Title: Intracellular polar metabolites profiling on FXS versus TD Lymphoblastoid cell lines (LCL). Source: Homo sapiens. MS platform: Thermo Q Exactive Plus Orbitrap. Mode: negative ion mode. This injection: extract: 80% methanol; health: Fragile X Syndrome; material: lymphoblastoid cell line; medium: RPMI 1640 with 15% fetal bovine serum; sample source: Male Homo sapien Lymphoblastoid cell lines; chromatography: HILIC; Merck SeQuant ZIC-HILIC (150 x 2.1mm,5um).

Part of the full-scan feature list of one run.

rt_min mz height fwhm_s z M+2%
5.81 173.117 4.9e4 25 - -
5.81 199.097 3.8e4 6 - -
5.83 144.029 2.6e5 13 - -
5.83 126.019 1.7e5 14 - -
5.83 165.018 1.2e5 19 - -
5.83 297.071 7.0e4 12 1 -
5.83 89.032 4.3e4 10 - -
5.83 122.028 4.0e4 9 - -
5.83 94.992 3.9e4 10 - -
5.83 140.977 3.7e4 6 - -
5.86 123.027 3.4e5 59 - -
5.86 176.002 8.9e4 13 - -
5.86 155.070 4.6e4 45 - -
5.86 155.035 4.1e4 13 - -
5.86 83.012 4.0e4 16 - -
5.88 138.066 1.6e5 6 - -
5.88 162.030 7.6e4 35 - -
5.88 146.060 6.2e4 26 - -
5.88 170.046 4.4e4 4 - -
5.88 127.039 4.1e4 26 - -
5.88 143.035 4.1e4 16 - -
5.88 201.089 3.9e4 17 - -
5.91 231.023 1.5e5 15 1 -
5.91 72.008 8.9e4 107 - -
5.91 101.034 4.7e4 12 - -
5.91 125.060 4.5e4 42 - -
5.91 117.927 4.0e4 35 - -
5.93 119.034 8.8e4 15 - -
5.93 315.081 8.8e4 9 - -
5.93 84.044 8.5e4 15 - -
5.93 208.020 7.0e4 12 - -
5.93 117.037 4.1e4 6 - -
5.93 220.101 6.0e4 3 - -
5.93 232.925 3.8e4 6 - -
5.95 124.990 2.8e5 15 - -
5.95 116.927 2.5e5 26 - -
5.95 168.027 1.2e5 15 - -
5.95 104.034 1.2e5 15 - -
5.95 129.018 5.5e4 42 - -
5.95 93.044 4.6e4 17 - -
